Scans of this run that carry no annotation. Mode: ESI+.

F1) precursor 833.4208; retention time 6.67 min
mz_values = { 182.0425, 191.0443, 224.1153, 355.1963, 357.1494, 366.3014, 375.2493, 385.1754, 395.1244, 418.1943, 421.1052, 430.9202, 454.2065, 469.2072, 483.0945, 487.0329, 532.2984, 543.9784, 617.1996, 666.1566, 695.3313, 747.3243, 759.3741, 807.9791, 829.5239, 830.4478, 830.5272, 833.4316 };
intensity_values = { 890, 948, 1044, 754, 851, 948, 2979, 851, 754, 774, 832, 812, 754, 832, 909, 793, 851, 870, 832, 793, 1296, 986, 1141, 1238, 1915, 774, 2069, 10000 };

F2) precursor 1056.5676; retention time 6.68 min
mz_values = { 125.1187, 168.1203, 259.1259, 448.0731, 477.3335, 490.8502, 528.2426, 529.2906, 557.3673, 593.7393, 646.8212, 686.0580, 691.8877, 792.1761, 815.3307, 887.3591, 918.4360, 923.7935, 928.3417, 940.9725, 951.0294, 1016.5438, 1026.6085, 1040.5959, 1041.5908, 1044.4935, 1054.6030, 1056.5785 };
intensity_values = { 569, 667, 781, 699, 748, 602, 634, 569, 829, 602, 699, 683, 651, 618, 829, 569, 667, 569, 618, 585, 585, 585, 651, 618, 797, 618, 862, 10000 };

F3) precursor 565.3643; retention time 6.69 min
mz_values = { 99.0990, 169.0505, 171.0228, 171.1191, 196.1308, 196.1503, 326.8776, 331.1299, 362.9223, 385.1793, 430.9025, 432.2121, 465.2667, 466.2631, 467.2305, 487.0350, 489.0033, 489.1629, 491.0108, 528.7799, 529.2855, 530.2755, 531.7901, 532.0275, 532.2985, 547.2742, 562.3473, 565.3681 };
intensity_values = { 809, 745, 760, 760, 760, 922, 760, 842, 858, 906, 1133, 760, 1003, 809, 922, 955, 1116, 842, 1133, 2119, 2250, 777, 2542, 777, 1262, 793, 2217, 10000 };

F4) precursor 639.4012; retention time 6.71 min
mz_values = { 109.1005, 196.1264, 241.2088, 288.2464, 297.1977, 321.0782, 325.2389, 329.1122, 336.1609, 383.1821, 388.1495, 465.2581, 479.2180, 484.7274, 485.0341, 515.3096, 526.2548, 529.2768, 530.2983, 563.2327, 564.2197, 585.3700, 606.7477, 607.2723, 608.3910, 636.3569, 637.3633, 639.4059 };
intensity_values = { 718, 1503, 701, 651, 684, 734, 901, 734, 901, 684, 684, 684, 785, 801, 684, 684, 801, 768, 718, 684, 952, 701, 885, 801, 734, 1520, 918, 10000 };

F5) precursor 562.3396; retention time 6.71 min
mz_values = { 128.0429, 183.1046, 184.1240, 196.1363, 207.1396, 220.9373, 224.2046, 256.0819, 292.1901, 294.1453, 331.1805, 447.0642, 459.3150, 460.3201, 464.2798, 474.5070, 482.3380, 485.0425, 487.0216, 519.3382, 528.7842, 529.2910, 531.7930, 532.3042, 537.9886, 549.2518, 560.3264, 562.3447 };
intensity_values = { 2197, 2288, 2422, 2332, 2152, 2377, 2422, 2646, 4395, 2377, 2512, 2690, 5156, 2600, 2288, 2377, 2197, 3049, 3049, 2288, 7578, 4438, 2377, 3901, 2377, 2600, 2825, 10000 };

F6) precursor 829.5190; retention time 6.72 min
mz_values = { 116.9424, 128.0699, 151.0972, 159.0444, 164.1112, 187.0792, 219.0230, 350.8960, 366.2851, 372.1867, 379.1219, 383.2366, 419.2693, 437.2287, 447.0682, 448.0823, 449.0459, 484.0350, 485.0375, 493.2781, 527.6572, 563.2794, 679.6717, 743.4014, 744.8454, 825.9605, 826.0204, 826.9227 };
intensity_values = { 4055, 3866, 3961, 4055, 4243, 4243, 5377, 4149, 4623, 4149, 4529, 4243, 3961, 4149, 4338, 4243, 5848, 4149, 10000, 4338, 4149, 5945, 4055, 3961, 4623, 9903, 5188, 5471 };

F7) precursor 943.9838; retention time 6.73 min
mz_values = { 188.0495, 325.3394, 341.2596, 344.2436, 364.1638, 369.9019, 389.1126, 434.1966, 445.0492, 447.0667, 448.0690, 449.0643, 450.0713, 451.0690, 483.0428, 483.1697, 484.0485, 484.8588, 485.0415, 485.6523, 486.0438, 487.0374, 487.7509, 529.2859, 695.3259, 730.5431, 809.2219, 866.5319 };
intensity_values = { 721, 800, 800, 768, 721, 737, 1019, 753, 721, 5029, 2303, 5171, 1395, 1050, 10000, 721, 1755, 768, 7808, 878, 2979, 3745, 768, 1348, 721, 737, 941, 862 };

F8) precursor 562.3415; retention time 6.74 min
mz_values = { 150.0886, 155.0689, 167.1102, 223.0766, 246.8888, 266.0854, 272.2103, 283.1268, 287.1595, 320.1837, 372.2020, 375.2992, 386.3675, 392.2457, 450.0762, 454.2403, 483.0402, 484.0425, 493.7817, 497.7125, 528.7995, 531.7883, 532.2983, 533.2997, 542.7814, 560.3281, 560.4079, 562.3453 };
intensity_values = { 1771, 1666, 1771, 1702, 1702, 1875, 1632, 1841, 1841, 1632, 1771, 1702, 1875, 2500, 1771, 1632, 2118, 1666, 1771, 1909, 3193, 3159, 2014, 2257, 1841, 4548, 3784, 10000 };

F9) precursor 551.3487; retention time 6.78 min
mz_values = { 123.1187, 136.1597, 139.1038, 147.0828, 156.0800, 205.1194, 206.0553, 219.1377, 226.9603, 260.1358, 277.1630, 311.1320, 313.1784, 321.1786, 333.1817, 418.8697, 449.0604, 485.0303, 519.9683, 526.9438, 527.0001, 529.4915, 529.7892, 533.2901, 537.5820, 549.3403, 549.7720, 551.3535 };
intensity_values = { 505, 505, 505, 515, 828, 495, 555, 475, 485, 555, 869, 535, 637, 596, 495, 505, 545, 1000, 525, 545, 930, 485, 596, 535, 535, 757, 545, 10000 };

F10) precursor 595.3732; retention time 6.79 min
mz_values = { 127.0538, 196.1250, 209.8464, 220.0726, 220.1701, 229.0338, 256.1263, 283.1534, 310.3357, 313.1185, 327.6657, 352.2054, 386.2186, 390.2457, 437.3407, 492.3543, 509.7764, 528.7911, 529.2989, 529.7836, 531.7975, 547.8791, 565.7566, 573.7800, 578.7580, 585.8607, 593.4396, 595.3801 };
intensity_values = { 1068, 829, 792, 976, 884, 976, 1142, 811, 902, 976, 811, 811, 939, 1142, 902, 939, 1068, 847, 994, 811, 829, 847, 1234, 1197, 921, 921, 811, 10000 };

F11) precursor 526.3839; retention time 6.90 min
mz_values = { 97.0631, 105.0806, 117.0707, 121.0992, 135.0830, 149.0922, 196.1304, 211.1401, 225.1802, 227.0775, 244.2567, 251.1537, 267.0959, 294.2229, 339.2696, 344.0775, 386.1408, 398.1724, 414.0818, 437.1830, 452.3041, 465.1887, 465.2281, 468.2506, 476.3497, 477.3534, 483.1937, 494.3552 };
intensity_values = { 1141, 1141, 1163, 1163, 1184, 1565, 1353, 1840, 1205, 1332, 1099, 1268, 1438, 1628, 1141, 1141, 1438, 1479, 1141, 1395, 1121, 1163, 1099, 1311, 10000, 5200, 3298, 1311 };

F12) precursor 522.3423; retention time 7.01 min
mz_values = { 95.0113, 112.0464, 134.0639, 147.0781, 171.1086, 197.0683, 259.1355, 270.3190, 291.1221, 291.2715, 324.1701, 401.2239, 409.2845, 440.2968, 464.3226, 471.2785, 480.4642, 480.4906, 494.3687, 498.4922, 506.7841, 507.2994, 507.4906, 518.8937, 519.3519, 519.8235, 520.8104, 522.3488 };
intensity_values = { 1133, 959, 1220, 1089, 959, 1024, 1002, 1177, 1111, 1067, 1199, 1089, 959, 1002, 959, 1307, 1046, 1372, 1786, 1569, 1024, 1089, 1874, 1155, 1220, 1089, 4794, 10000 };

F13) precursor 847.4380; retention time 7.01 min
mz_values = { 164.0551, 226.9498, 253.0875, 345.1673, 375.1257, 381.2250, 387.1306, 432.2410, 491.3748, 533.3548, 549.1893, 572.2607, 586.2784, 650.8004, 664.3700, 697.0639, 725.3307, 769.3657, 772.4049, 773.4194, 782.5374, 797.4498, 807.9982, 829.4097, 843.5441, 844.5712, 845.5681, 847.4462 };
intensity_values = { 542, 1389, 597, 583, 681, 583, 653, 653, 555, 611, 681, 583, 611, 583, 625, 597, 986, 569, 597, 667, 597, 583, 1819, 611, 847, 597, 569, 10000 };

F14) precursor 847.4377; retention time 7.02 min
mz_values = { 196.1085, 234.1157, 270.9903, 277.0617, 344.1366, 370.2427, 402.2192, 444.2142, 469.2200, 515.3684, 528.2563, 562.7836, 586.2645, 587.2831, 650.3081, 697.1061, 725.3250, 726.3346, 750.9138, 772.4216, 773.4413, 781.5063, 782.5070, 792.9044, 803.4879, 804.4566, 807.9993, 847.4454 };
intensity_values = { 197, 210, 270, 201, 210, 205, 304, 201, 325, 218, 222, 222, 274, 218, 330, 227, 342, 317, 295, 278, 282, 197, 227, 261, 197, 205, 634, 10000 };

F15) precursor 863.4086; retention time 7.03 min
mz_values = { 140.1079, 184.0790, 187.0820, 348.2282, 355.2563, 361.1774, 361.9191, 368.1701, 391.2728, 412.1523, 435.2253, 494.2776, 518.3002, 540.1927, 545.2695, 586.8347, 599.4119, 698.4413, 729.4947, 738.3690, 740.1330, 741.6769, 743.2928, 743.4828, 790.4014, 813.0365, 861.4809, 863.4174 };
intensity_values = { 994, 1121, 1078, 867, 846, 888, 1099, 888, 1163, 803, 846, 846, 867, 994, 846, 930, 888, 846, 888, 1121, 867, 867, 825, 930, 1036, 930, 846, 10000 };

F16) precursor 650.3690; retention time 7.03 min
mz_values = { 105.0683, 148.0815, 173.1295, 187.1500, 189.0661, 196.1339, 218.1167, 235.1919, 290.1720, 332.8813, 389.2638, 390.2256, 391.2259, 409.2202, 411.2720, 463.3841, 479.3487, 503.3004, 515.8112, 543.7231, 571.2853, 572.3036, 597.8100, 604.3732, 624.8321, 635.4316, 640.8373, 650.3748 };
intensity_values = { 580, 580, 648, 702, 675, 648, 1161, 675, 2349, 810, 715, 3413, 1080, 661, 648, 729, 594, 891, 769, 648, 675, 621, 797, 621, 594, 931, 769, 10000 };

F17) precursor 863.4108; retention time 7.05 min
mz_values = { 149.0979, 215.0796, 237.1553, 281.1045, 301.1943, 333.1755, 337.1468, 353.3420, 362.2271, 365.2242, 380.0020, 396.2764, 428.1793, 432.2038, 457.2867, 478.1903, 484.1823, 497.7392, 510.2308, 708.9629, 741.3143, 743.3129, 762.2065, 788.4015, 790.7762, 820.4644, 859.5280, 863.4177 };
intensity_values = { 211, 246, 255, 198, 282, 207, 185, 264, 202, 189, 238, 207, 273, 198, 194, 185, 220, 207, 194, 185, 269, 251, 220, 264, 224, 207, 229, 10000 };

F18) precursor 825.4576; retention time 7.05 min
mz_values = { 180.1014, 208.0945, 234.1821, 240.1221, 262.1825, 280.1821, 322.2382, 342.1826, 358.9229, 362.2313, 363.2391, 366.3089, 380.2385, 469.2717, 481.1542, 489.2651, 490.2727, 549.3530, 559.3329, 560.3359, 646.3629, 647.3685, 750.4222, 751.4350, 763.5147, 768.5657, 821.7475, 825.4667 };
intensity_values = { 3816, 1074, 2445, 2605, 3816, 1034, 954, 1034, 954, 9702, 2445, 1034, 2942, 1053, 1053, 994, 1173, 1392, 1093, 954, 1869, 1490, 2942, 1968, 1034, 1053, 974, 10000 };

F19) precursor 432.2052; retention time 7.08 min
mz_values = { 132.1170, 164.1061, 196.0415, 200.0999, 222.0908, 231.1167, 236.0624, 245.7237, 247.0733, 270.1717, 279.0975, 285.2537, 293.0766, 323.1139, 336.1519, 348.1574, 355.1248, 365.1708, 371.1506, 394.6971, 402.1452, 403.7032, 410.8077, 414.1666, 415.2000, 423.7104, 424.2308, 432.2087 };
intensity_values = { 381, 519, 420, 366, 397, 389, 671, 336, 343, 381, 336, 336, 565, 374, 481, 366, 343, 374, 359, 389, 366, 511, 511, 351, 343, 389, 427, 10000 };

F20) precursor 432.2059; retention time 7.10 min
mz_values = { 105.0723, 121.0640, 152.1046, 164.1087, 178.0634, 220.0727, 226.9505, 231.0547, 234.1856, 243.0853, 249.0919, 256.1040, 261.0841, 267.1001, 293.1182, 311.3009, 318.1328, 320.1550, 325.1202, 337.1457, 345.1634, 355.0872, 363.1276, 373.8123, 397.3306, 429.3192, 430.3065, 432.2086 };
intensity_values = { 418, 501, 342, 357, 357, 388, 844, 349, 380, 334, 623, 342, 501, 616, 471, 349, 403, 342, 334, 334, 464, 388, 349, 403, 349, 630, 342, 10000 };

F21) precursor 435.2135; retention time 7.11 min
mz_values = { 109.9982, 137.0948, 164.1045, 202.1036, 234.9201, 249.0950, 261.0869, 270.0605, 279.0992, 280.1841, 298.9086, 302.0720, 326.8701, 330.0983, 331.2926, 337.1524, 350.0724, 354.9185, 357.1754, 365.1213, 377.1750, 421.1497, 432.2117, 432.7061, 432.8202, 433.2120, 433.2910, 433.7126 };
intensity_values = { 745, 677, 637, 637, 718, 664, 881, 596, 637, 772, 569, 704, 596, 610, 786, 596, 664, 583, 691, 718, 691, 583, 5068, 10000, 732, 2561, 3103, 610 };

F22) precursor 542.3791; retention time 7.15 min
mz_values = { 117.0715, 118.0698, 135.0822, 183.1181, 185.1306, 225.1590, 293.2244, 309.2256, 321.2216, 337.2162, 419.6973, 442.4898, 473.7704, 476.3528, 477.3553, 478.3594, 480.4912, 498.4918, 498.9970, 500.5018, 507.4995, 508.0092, 510.3520, 511.3549, 512.3699, 528.5046, 540.2884, 542.3856 };
intensity_values = { 616, 396, 645, 388, 535, 403, 543, 440, 491, 462, 403, 1122, 410, 10000, 5000, 997, 565, 2896, 1202, 425, 1349, 491, 1965, 543, 432, 403, 396, 491 };

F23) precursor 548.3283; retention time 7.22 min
mz_values = { 112.0259, 140.0868, 203.0895, 226.9516, 243.2314, 252.1039, 257.9771, 291.1758, 329.1772, 331.1299, 342.9415, 343.6790, 346.1516, 366.2938, 390.1950, 395.6666, 420.2235, 433.3548, 447.2688, 469.2675, 476.7597, 486.3020, 488.2214, 506.0005, 509.0133, 545.8599, 546.3181, 548.3333 };
intensity_values = { 1038, 779, 779, 764, 855, 809, 886, 764, 809, 748, 764, 931, 794, 764, 809, 794, 764, 779, 794, 794, 962, 992, 779, 764, 1008, 855, 7388, 10000 };

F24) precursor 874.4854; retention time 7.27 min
mz_values = { 161.0712, 170.9916, 202.0840, 210.0918, 226.9465, 292.1453, 325.1693, 329.1904, 448.2432, 508.2146, 617.3254, 646.3401, 646.4064, 666.7321, 708.3561, 709.3842, 752.3762, 753.3701, 753.4086, 755.4319, 756.4342, 757.4332, 757.5273, 773.4451, 774.4466, 812.4888, 831.4891, 874.4915 };
intensity_values = { 260, 303, 265, 232, 378, 265, 478, 397, 251, 241, 298, 326, 307, 232, 269, 284, 454, 359, 236, 1125, 657, 303, 236, 312, 520, 359, 355, 10000 };

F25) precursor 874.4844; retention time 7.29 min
mz_values = { 111.0381, 313.1436, 349.1797, 363.1887, 363.6932, 448.2416, 543.2452, 634.3300, 646.3519, 727.4516, 728.4366, 752.3892, 755.4348, 756.4324, 757.4446, 773.4428, 805.2756, 811.4415, 812.4907, 813.4902, 814.4986, 831.4955, 853.5186, 855.3326, 856.4897, 857.4884, 858.5208, 874.4924 };
intensity_values = { 82, 82, 98, 85, 106, 275, 119, 103, 109, 94, 233, 242, 566, 417, 151, 171, 82, 139, 298, 268, 133, 89, 172, 85, 186, 109, 101, 10000 };

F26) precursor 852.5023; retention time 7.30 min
mz_values = { 134.0963, 151.0826, 152.1093, 158.9655, 163.0931, 170.1235, 174.1340, 180.0999, 184.0620, 248.1633, 262.1431, 331.2035, 332.2086, 337.1871, 359.1964, 374.1937, 474.1822, 479.2835, 486.2976, 487.2953, 528.2062, 726.3402, 807.9904, 848.4413, 849.4476, 850.0384, 850.4419, 852.5129 };
intensity_values = { 1101, 1013, 1146, 1256, 969, 1101, 1013, 1873, 1035, 991, 2379, 2114, 1520, 1366, 4097, 1101, 1013, 1168, 2710, 991, 991, 1079, 2534, 7051, 4250, 1410, 1807, 10000 };

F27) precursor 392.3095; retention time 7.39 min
mz_values = { 113.0265, 161.0939, 161.1242, 163.1133, 178.0688, 179.0707, 189.0608, 190.0763, 192.0811, 216.0768, 220.0785, 220.1685, 221.1785, 250.1751, 262.1801, 263.1775, 272.1080, 273.1030, 274.1129, 318.1518, 340.1710, 341.1758, 358.1761, 358.2199, 359.2218, 374.3004, 390.2093, 392.3131 };
intensity_values = { 1173, 2272, 1061, 1080, 5625, 2625, 1043, 1210, 1787, 1583, 1304, 1080, 3855, 1229, 5347, 2012, 5103, 1340, 1527, 1378, 3203, 1340, 1899, 5308, 1210, 1378, 2365, 10000 };

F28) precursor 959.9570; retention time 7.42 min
mz_values = { 230.0471, 239.1270, 293.9951, 318.1678, 356.1308, 360.1267, 382.8471, 448.3132, 484.1492, 501.8725, 527.2048, 527.2687, 567.2491, 579.6446, 596.3073, 657.1622, 702.8516, 722.4380, 783.0443, 823.9169, 858.6530, 862.6581, 888.5450, 911.8976, 940.9846, 957.5291, 957.5967, 959.9658 };
intensity_values = { 894, 894, 854, 935, 955, 975, 833, 793, 894, 874, 793, 915, 894, 1118, 854, 894, 894, 935, 874, 996, 874, 854, 874, 813, 874, 1199, 975, 10000 };

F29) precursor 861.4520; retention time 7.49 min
mz_values = { 226.9514, 253.0021, 285.0858, 293.0541, 311.1464, 313.1752, 351.2093, 371.1892, 375.1990, 461.3472, 486.9778, 502.2382, 527.2712, 554.2847, 566.2307, 683.3865, 711.1213, 739.4295, 740.3428, 758.3325, 786.4274, 803.8867, 812.4344, 841.4551, 856.9103, 857.4814, 858.9506, 861.4578 };
intensity_values = { 765, 713, 905, 696, 835, 713, 922, 661, 765, 782, 800, 765, 1305, 678, 782, 835, 800, 731, 661, 748, 765, 905, 1078, 661, 887, 713, 939, 10000 };

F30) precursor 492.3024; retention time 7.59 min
mz_values = { 105.0745, 135.0891, 177.1195, 224.2316, 226.9491, 229.0824, 236.0871, 257.1598, 279.1096, 285.1936, 288.9195, 288.9465, 291.1971, 321.1284, 346.2296, 380.2895, 391.1629, 406.1826, 410.2437, 433.8068, 439.3498, 484.3029, 489.2935, 489.3269, 490.2567, 490.3348, 490.4582, 492.3082 };
intensity_values = { 1077, 920, 903, 764, 1493, 816, 798, 886, 851, 972, 1059, 833, 1007, 764, 1146, 886, 1077, 938, 833, 833, 798, 1077, 868, 1250, 816, 1510, 1163, 10000 };

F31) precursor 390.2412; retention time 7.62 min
mz_values = { 97.0123, 112.0850, 137.9796, 141.0755, 152.0515, 166.0675, 173.1296, 178.0743, 179.0718, 204.0835, 206.0674, 216.0820, 232.1165, 258.0956, 262.1333, 262.1650, 262.1740, 272.1120, 288.9194, 304.0750, 327.1117, 338.2525, 342.2197, 369.2785, 372.2365, 373.2403, 374.2403, 374.3054 };
intensity_values = { 725, 826, 793, 843, 776, 843, 961, 860, 708, 692, 725, 692, 742, 692, 793, 776, 1180, 759, 793, 944, 708, 793, 742, 978, 10000, 4402, 1063, 759 };

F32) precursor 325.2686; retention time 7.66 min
mz_values = { 136.0693, 141.8826, 148.0839, 170.0171, 195.0314, 209.1466, 232.9266, 251.1536, 268.1150, 278.8967, 282.1131, 285.2737, 286.3110, 290.1281, 300.9107, 322.3416, 323.1761, 323.2250, 325.2701 };
intensity_values = { 565, 496, 620, 496, 482, 482, 565, 661, 537, 579, 565, 592, 620, 717, 592, 551, 551, 964, 10000 };

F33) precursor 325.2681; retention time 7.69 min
mz_values = { 123.9461, 156.1687, 164.9230, 205.1564, 221.0630, 230.8659, 246.9702, 247.1266, 263.8987, 264.1250, 266.9325, 279.1266, 283.2307, 284.1794, 285.2739, 285.6843, 286.2812, 286.2968, 290.1858, 291.2207, 323.1487, 323.2629, 323.3395, 325.2705 };
intensity_values = { 659, 511, 511, 618, 497, 497, 672, 471, 578, 524, 699, 443, 497, 632, 1478, 739, 376, 551, 551, 538, 820, 511, 618, 10000 };

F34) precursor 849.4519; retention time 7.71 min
mz_values = { 184.0700, 270.9674, 284.0653, 319.1448, 331.2676, 341.2115, 364.1332, 382.2089, 415.2652, 416.8565, 424.1983, 447.0796, 451.2383, 453.2189, 530.8486, 603.4514, 709.3871, 725.3381, 728.2327, 747.6074, 808.0009, 808.9893, 819.5586, 837.3212, 845.4182, 846.0510, 847.4525, 849.4619 };
intensity_values = { 798, 440, 450, 501, 614, 461, 512, 543, 501, 430, 706, 440, 512, 491, 543, 450, 501, 747, 512, 461, 1678, 757, 461, 532, 461, 614, 522, 10000 };

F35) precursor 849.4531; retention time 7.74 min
mz_values = { 139.0640, 158.9666, 226.9583, 300.0970, 327.1403, 328.9678, 404.2366, 410.8766, 431.0834, 583.8929, 586.2742, 601.2455, 601.3431, 612.3541, 694.3451, 725.3365, 734.4861, 742.9295, 774.4236, 775.4746, 807.2419, 807.9984, 810.7174, 828.3501, 846.5894, 847.4525, 847.9044, 849.4589 };
intensity_values = { 249, 239, 423, 224, 224, 224, 269, 244, 249, 249, 334, 234, 229, 224, 328, 493, 284, 299, 264, 224, 234, 493, 224, 244, 234, 597, 224, 10000 };

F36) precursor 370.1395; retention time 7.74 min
mz_values = { 152.0651, 155.0144, 170.9994, 184.0592, 194.0488, 202.0670, 233.1211, 245.0412, 247.9407, 248.1131, 269.2665, 280.0745, 304.8979, 308.1163, 309.1136, 310.1213, 310.2308, 311.1302, 322.3026, 326.1081, 326.1548, 338.1167, 338.1635, 339.1107, 342.1238, 348.8301, 355.6691, 370.1435 };
intensity_values = { 807, 732, 538, 718, 613, 598, 523, 732, 792, 598, 583, 583, 658, 628, 658, 1674, 598, 1256, 673, 553, 658, 3184, 762, 1031, 598, 613, 658, 10000 };

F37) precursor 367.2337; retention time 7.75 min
mz_values = { 82.0220, 139.0335, 140.1433, 148.0040, 159.1147, 171.1165, 236.0931, 253.1066, 263.2008, 282.1399, 297.0949, 299.0430, 307.8623, 309.1591, 309.2442, 310.1183, 310.2308, 326.2195, 338.1160, 338.1544, 342.1054, 365.1292, 365.2298, 365.3308, 367.2365 };
intensity_values = { 2122, 2323, 1919, 2576, 2172, 2323, 2981, 3535, 2273, 2273, 2424, 2576, 1919, 2727, 2878, 10000, 1869, 1768, 6416, 1919, 1818, 2273, 2020, 2273, 3232 };

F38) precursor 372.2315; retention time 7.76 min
mz_values = { 152.0553, 201.0527, 226.2566, 246.1039, 259.1645, 263.7145, 267.1078, 271.2558, 293.2109, 294.2171, 296.1044, 307.2690, 310.1240, 311.1245, 313.8871, 316.2963, 334.6521, 335.1861, 338.1155, 339.1340, 342.6799, 352.1424, 353.7238, 361.1359, 370.1425, 370.2417, 370.2709, 372.2366 };
intensity_values = { 1221, 880, 1024, 826, 790, 988, 969, 790, 969, 844, 934, 880, 2423, 1938, 1005, 898, 862, 988, 2495, 862, 969, 898, 898, 1077, 10000, 1041, 1077, 4094 };

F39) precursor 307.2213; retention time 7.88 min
mz_values = { 95.0890, 107.9644, 140.8935, 149.1345, 151.1487, 165.1250, 169.1179, 179.1461, 182.1338, 189.1620, 195.0899, 215.0300, 236.9165, 241.1100, 259.2458, 260.2485, 275.2099, 285.1834, 291.2717, 297.1739, 301.7058, 305.1548, 305.2471, 307.2241 };
intensity_values = { 458, 417, 367, 367, 448, 367, 509, 428, 540, 367, 438, 468, 387, 438, 723, 336, 468, 458, 356, 428, 356, 784, 458, 10000 };

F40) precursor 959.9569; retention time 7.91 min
mz_values = { 133.1049, 221.7619, 226.9540, 236.0993, 301.1668, 425.2196, 432.9864, 458.0958, 541.2805, 574.0668, 611.6502, 692.0294, 774.8520, 782.2708, 796.5178, 812.9008, 814.4846, 823.0720, 829.6855, 874.2180, 876.9622, 890.6111, 914.3577, 915.4052, 941.5652, 957.4836, 957.5655, 959.9670 };
intensity_values = { 693, 710, 2549, 790, 758, 774, 871, 710, 823, 790, 790, 839, 693, 710, 710, 903, 710, 726, 823, 1000, 710, 919, 855, 855, 726, 1613, 936, 10000 };

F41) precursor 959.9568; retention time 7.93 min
mz_values = { 158.9641, 226.9532, 274.1841, 286.9809, 385.1911, 418.1659, 498.9255, 503.3450, 541.2521, 551.3931, 571.1855, 757.2698, 771.0120, 826.0149, 831.7733, 856.3339, 859.7091, 872.8062, 884.9836, 892.7206, 895.6605, 904.2696, 916.4108, 930.9572, 942.2613, 951.9750, 955.4720, 959.9658 };
intensity_values = { 979, 1591, 944, 839, 804, 857, 769, 822, 734, 752, 787, 804, 927, 909, 944, 874, 769, 734, 874, 752, 752, 961, 752, 857, 787, 857, 1049, 10000 };

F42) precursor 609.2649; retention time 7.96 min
mz_values = { 233.1238, 421.2970, 451.2296, 463.2083, 476.2140, 477.2236, 488.5160, 494.2606, 499.2243, 513.2267, 515.2427, 516.2445, 517.2109, 521.2332, 531.2427, 532.2273, 546.3062, 549.2484, 550.2512, 551.2549, 563.2746, 577.2450, 591.2581, 594.3213, 600.4111, 606.4247, 607.3796, 609.2683 };
intensity_values = { 391, 417, 457, 345, 974, 451, 364, 557, 391, 437, 663, 411, 364, 431, 451, 411, 351, 544, 1074, 358, 358, 417, 351, 371, 345, 424, 722, 10000 };

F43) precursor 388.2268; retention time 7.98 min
mz_values = { 101.0721, 120.0860, 122.0194, 135.0520, 147.0251, 151.0190, 154.0735, 164.0603, 177.1724, 179.0795, 180.0903, 195.1232, 253.1075, 284.2599, 289.1459, 304.1651, 310.1222, 312.8161, 318.1323, 321.1103, 339.2476, 356.2135, 370.2152, 370.7522, 372.2318, 372.2827, 373.2318, 388.2308 };
intensity_values = { 963, 867, 1098, 886, 809, 886, 963, 867, 963, 1041, 906, 809, 809, 1002, 1214, 1021, 848, 925, 963, 1002, 828, 809, 867, 906, 1946, 1156, 886, 10000 };

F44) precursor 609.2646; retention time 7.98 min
mz_values = { 188.0468, 238.0880, 259.0779, 313.1858, 356.1571, 388.6712, 392.1907, 431.9267, 446.2047, 472.2296, 475.2069, 476.2144, 477.2223, 486.2578, 503.2458, 506.7305, 511.1798, 531.2327, 532.2336, 532.4683, 545.3405, 549.2437, 550.2576, 559.2269, 591.2573, 605.3074, 607.4183, 609.2667 };
intensity_values = { 618, 522, 546, 606, 534, 713, 522, 522, 629, 844, 772, 1164, 1010, 629, 927, 582, 522, 1069, 974, 582, 558, 689, 1105, 2019, 665, 546, 606, 10000 };

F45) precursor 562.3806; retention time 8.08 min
mz_values = { 98.0933, 108.1113, 159.9796, 193.1048, 220.9330, 226.9534, 238.1589, 288.1623, 288.9207, 292.1490, 292.2169, 293.2419, 294.2538, 304.1549, 346.2003, 347.2080, 362.9236, 385.1836, 389.3074, 419.1679, 421.3343, 430.9185, 498.4904, 532.3771, 543.3339, 548.3601, 560.3794, 562.3857 };
intensity_values = { 1144, 1144, 957, 919, 807, 1520, 844, 919, 1632, 1388, 919, 1632, 1501, 1050, 2045, 957, 900, 1050, 919, 1219, 957, 957, 826, 1801, 919, 975, 1201, 10000 };

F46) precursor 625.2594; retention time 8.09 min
mz_values = { 226.9504, 421.2348, 424.8969, 451.2158, 452.2253, 453.2065, 465.2284, 466.2347, 467.2431, 477.2573, 493.2554, 494.2582, 503.2387, 509.2176, 519.2361, 521.2495, 522.2512, 525.2377, 537.2513, 538.2574, 539.2604, 540.2502, 547.2302, 565.2468, 566.2521, 581.2670, 582.2916, 625.2659 };
intensity_values = { 463, 449, 708, 757, 456, 477, 862, 617, 603, 680, 1423, 498, 828, 463, 554, 617, 771, 456, 470, 1472, 687, 617, 540, 1073, 519, 456, 491, 10000 };

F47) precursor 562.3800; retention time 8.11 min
mz_values = { 175.1466, 206.9279, 235.1371, 272.1843, 288.9261, 288.9770, 292.1466, 293.2414, 294.2275, 294.9482, 301.1808, 322.2492, 326.1191, 346.1943, 358.9685, 376.3109, 378.2083, 398.2561, 417.1575, 420.8850, 428.3074, 445.2828, 473.1342, 520.9454, 528.4947, 530.3171, 530.3584, 562.3850 };
intensity_values = { 760, 597, 583, 516, 936, 556, 963, 543, 732, 597, 679, 543, 529, 882, 529, 556, 529, 556, 543, 651, 679, 556, 556, 611, 719, 679, 597, 10000 };

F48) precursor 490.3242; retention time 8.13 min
mz_values = { 106.0253, 141.0873, 158.9667, 164.9205, 165.1199, 240.2267, 264.2028, 288.1790, 288.9202, 327.2233, 343.7197, 355.1815, 359.3041, 366.1416, 395.3327, 417.3118, 418.9014, 424.8807, 425.2238, 428.2331, 445.1671, 448.7856, 455.0427, 460.3519, 467.6998, 472.3163, 487.5272, 490.3282 };
intensity_values = { 502, 479, 840, 490, 618, 490, 537, 490, 1062, 513, 513, 490, 479, 513, 490, 502, 479, 513, 595, 513, 479, 513, 490, 560, 490, 479, 502, 10000 };

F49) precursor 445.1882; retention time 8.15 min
mz_values = { 176.1409, 205.1425, 226.9531, 235.0974, 236.0810, 252.0313, 262.0946, 277.1745, 283.3145, 285.1364, 315.0871, 329.0907, 330.3197, 331.2242, 332.2246, 341.1932, 367.2887, 377.8792, 379.2771, 382.1273, 399.6989, 420.9542, 428.3443, 433.7984, 442.3540, 443.2302, 443.4019, 445.1919 };
intensity_values = { 530, 543, 623, 517, 623, 583, 569, 609, 583, 517, 676, 688, 676, 662, 530, 556, 715, 569, 596, 768, 649, 649, 530, 583, 688, 834, 676, 10000 };

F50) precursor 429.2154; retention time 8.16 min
mz_values = { 144.9260, 160.0953, 176.1488, 191.1434, 201.1713, 208.0975, 212.0115, 219.0909, 219.1380, 222.9341, 226.9531, 274.1281, 283.1437, 297.2203, 309.2152, 314.1269, 326.1180, 328.2320, 360.8297, 362.3169, 379.2461, 386.1800, 391.1904, 395.0692, 396.7204, 405.4088, 427.3110, 429.2193 };
intensity_values = { 444, 481, 456, 543, 444, 555, 543, 518, 641, 530, 1653, 444, 530, 666, 506, 616, 875, 456, 444, 580, 703, 530, 518, 444, 604, 506, 493, 10000 };

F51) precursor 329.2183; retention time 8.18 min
mz_values = { 87.0721, 95.0851, 105.0719, 107.0832, 108.9032, 123.1211, 167.0177, 176.0247, 186.9922, 207.0768, 210.1380, 214.9163, 215.0242, 223.1065, 225.7719, 249.1487, 251.1440, 252.1421, 281.2315, 286.3205, 289.2307, 293.2362, 296.2038, 299.2403, 313.2587, 321.1497, 327.2276, 329.2208 };
intensity_values = { 415, 572, 448, 437, 504, 493, 662, 471, 628, 437, 561, 437, 504, 482, 426, 403, 2029, 886, 460, 538, 538, 852, 504, 616, 415, 583, 998, 10000 };

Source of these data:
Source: Cyanobacteria
Acquired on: maXis
Preparation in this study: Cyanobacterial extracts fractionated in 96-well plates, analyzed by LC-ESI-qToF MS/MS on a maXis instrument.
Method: LC-ESI-qToF MS/MS, maXis
Study: Cyanobacteria
MassIVE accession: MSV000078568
